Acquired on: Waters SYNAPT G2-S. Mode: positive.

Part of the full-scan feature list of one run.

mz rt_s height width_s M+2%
463.7552 994 3.3e2 21 -
347.8170 998 1.6e3 52 -
414.2676 998 8.5e2 60 -
402.7773 998 8.3e2 36 -
408.7978 998 7.1e2 40 -
355.8023 998 6.5e2 52 -
554.2478 998 5.5e2 25 -
435.7568 998 4.9e2 45 -
353.8319 998 4.7e2 33 -
464.7440 998 4.3e2 44 -
293.8400 998 4.0e2 35 -
590.3176 998 3.4e2 28 -
534.2913 998 2.9e2 60 -
518.3185 1003 1.6e3 65 -
317.8175 1003 8.1e2 40 -
325.8350 1003 4.3e2 25 -
330.8503 1003 3.9e2 44 -
447.7759 1003 3.9e2 28 -
525.7171 1003 3.8e2 23 -
436.7476 1003 2.4e2 28 -
402.7717 1006 8.8e2 32 -
419.7775 1006 6.5e2 53 -
385.8057 1006 6.1e2 20 -
308.8680 1006 6.0e2 44 -
407.7874 1006 5.9e2 68 -
440.7599 1006 5.6e2 68 -
417.7771 1006 4.8e2 77 -
502.7321 1006 4.6e2 28 -
586.3054 1006 4.2e2 23 -
481.2785 1006 3.8e2 99 -
457.7674 1006 3.7e2 104 -
341.8062 1006 2.9e2 44 -
484.7252 1006 2.8e2 31 -
549.7199 1006 2.0e2 31 -
392.8156 1011 5.8e2 64 -
357.8426 1011 4.0e2 28 -
418.7779 1011 3.7e2 31 -
441.2941 1011 2.8e2 48 -
613.1604 1011 2.8e2 31 -
387.8064 1014 4.3e2 16 -
427.7687 1014 4.3e2 40 -
190.9348 1014 3.9e2 45 -
561.2590 1014 3.1e2 60 -
348.8863 1014 2.9e2 28 -
440.7682 1014 2.0e2 33 -
402.8089 1018 7.5e2 40 -
576.2353 1018 5.1e2 92 -
385.8003 1018 4.9e2 20 -
335.8596 1018 4.5e2 31 -
419.7852 1018 4.4e2 36 -
357.8117 1018 4.2e2 61 -
368.8390 1018 3.4e2 72 -
464.7729 1018 3.0e2 16 -
353.8371 1018 2.7e2 59 -
519.3274 1018 2.4e2 89 -
361.8211 1018 2.0e2 40 -
696.2414 1022 7.7e2 20 -
335.8642 1022 5.6e2 28 -
325.8380 1022 5.5e2 31 -
425.7986 1022 3.6e2 43 -
352.8279 1022 3.2e2 51 -
409.7866 1022 3.1e2 68 -
408.8510 1022 2.4e2 116 -
381.8201 1022 1.9e2 31 -
367.8332 1026 6.5e2 25 -
379.8220 1026 4.6e2 36 -
425.7922 1026 3.3e2 64 -
339.8018 1026 3.2e2 44 -
454.7894 1026 2.9e2 31 -
469.7562 1026 2.2e2 31 -
375.8126 1026 2.0e2 25 -
396.7954 1031 3.5e2 31 -
429.2336 1031 3.4e2 68 -
391.8163 1031 3.3e2 44 -
386.8038 1031 2.7e2 31 -
386.8445 1031 2.3e2 36 -
350.8946 1031 2.0e2 25 -
318.8614 1034 4.3e2 28 -
331.8466 1034 4.2e2 31 -
424.7902 1034 3.4e2 69 -
135.0027 1034 3.3e2 51 -
560.2710 1034 3.3e2 20 -
453.7763 1034 3.2e2 48 -
431.8047 1034 1.7e2 23 -
324.8372 1039 3.6e2 28 -
477.7770 1039 2.3e2 40 -
554.2590 1039 2.2e2 25 -
696.2312 1042 6.9e2 64 -
470.8017 1042 5.2e2 40 -
330.8450 1042 3.8e2 48 -
628.2508 1042 3.7e2 128 -
329.8505 1042 3.2e2 23 -
376.8535 1042 3.1e2 44 -
457.7721 1042 2.6e2 36 -
337.8590 1042 2.6e2 31 -
269.9090 1042 2.5e2 72 -
486.7666 1042 2.3e2 20 -
480.7804 1042 2.3e2 28 -
417.7838 1042 2.1e2 33 -
560.9095 1042 2.1e2 68 -
424.8925 1042 1.6e2 31 -
369.8287 1046 7.9e2 56 -
309.8675 1046 3.7e2 87 -
468.7576 1046 2.6e2 41 -
292.8927 1046 2.4e2 31 -
387.8016 1046 2.3e2 89 -
470.7642 1046 2.2e2 67 -
388.8061 1046 2.2e2 28 -
314.8765 1046 2.1e2 20 -
349.8167 1046 1.9e2 52 -
638.7085 1046 1.8e2 44 -
407.8178 1050 8.3e2 25 -
292.8972 1050 6.3e2 121 -
301.8413 1050 4.3e2 44 -
379.8193 1050 4.0e2 20 -
664.1643 1050 3.9e2 92 -
325.8334 1050 3.5e2 23 -
464.7787 1050 2.7e2 44 -
712.2125 1050 2.4e2 52 -
467.7897 1050 1.8e2 21 -
242.9255 1050 1.5e2 20 -
538.2841 1054 9.3e2 31 -
554.2397 1054 5.3e2 64 -
345.8536 1054 3.3e2 48 -
549.7035 1054 1.7e2 39 -
309.8614 1059 4.8e2 105 -
334.8176 1059 3.6e2 33 -
337.8629 1059 2.8e2 28 -
352.8325 1059 2.7e2 36 -
414.8388 1059 2.6e2 28 -
311.1672 1059 1.7e2 41 -
339.8319 1062 7.6e2 116 -
370.8427 1062 2.5e2 48 -
483.7921 1062 2.2e2 61 -
447.8149 1067 2.9e2 39 -
485.7624 1067 2.5e2 44 -
331.8424 1067 2.3e2 31 -
151.9226 1067 2.2e2 101 -
628.2397 1067 2.2e2 28 -
399.8002 1070 8.2e2 134 -
279.8671 1070 5.5e2 44 -
439.7901 1070 4.5e2 110 -
552.7451 1070 3.9e2 56 -
376.8585 1070 3.8e2 48 -
368.8337 1070 3.8e2 90 -
419.7832 1070 3.7e2 28 -
318.8603 1070 3.5e2 63 -
403.8062 1070 2.8e2 39 -
418.7733 1070 2.6e2 59 -
393.8236 1070 2.2e2 44 -
546.3468 1070 2.0e2 33 -
366.7951 1070 2.0e2 28 -
381.8179 1070 1.9e2 31 -
447.7733 1070 1.8e2 33 -
422.8513 1070 1.7e2 23 -
507.7748 1070 1.6e2 28 -
292.9009 1074 5.3e2 28 -
285.8797 1074 4.4e2 76 -
386.8374 1074 3.7e2 56 -
311.8387 1074 3.5e2 80 -
409.8195 1074 3.4e2 48 -
362.9240 1074 3.0e2 146 -
375.8478 1074 2.8e2 116 -
447.8062 1074 2.7e2 84 -
408.7833 1074 2.4e2 52 -
335.8545 1074 2.3e2 31 -
408.8276 1074 1.9e2 15 -
454.7895 1074 1.9e2 33 -
302.8517 1074 1.8e2 28 -
418.8796 1074 1.8e2 51 -
349.7891 1074 1.7e2 31 -
401.8064 1078 4.0e2 64 -
350.8915 1078 3.6e2 71 -
345.8212 1078 2.0e2 36 -
433.8046 1078 1.5e2 31 -
696.2380 1082 4.8e2 48 -
324.8301 1082 3.6e2 92 -
357.8063 1082 3.3e2 36 -
285.8822 1086 3.8e2 87 -
477.7763 1086 3.7e2 31 -
392.8113 1086 3.0e2 41 -
355.0708 1086 2.9e2 92 -
499.7581 1086 2.5e2 44 -
317.8158 1086 2.4e2 36 -
381.0820 1086 1.5e2 52 -
486.7664 1086 1.3e2 35 -
560.2635 1090 9.3e2 36 -
329.8483 1090 5.6e2 20 -
345.8544 1090 4.9e2 23 -
437.8193 1090 4.5e2 31 -
334.8252 1090 3.1e2 36 -
398.8361 1090 2.9e2 24 -
318.8661 1090 2.0e2 41 -
529.7536 1090 1.3e2 31 -
414.2726 1095 4.5e2 41 -
397.8334 1095 2.5e2 122 -
424.7912 1095 2.5e2 94 -
453.7853 1095 2.4e2 36 -
470.7923 1098 4.9e2 51 -
554.2465 1098 4.7e2 56 -
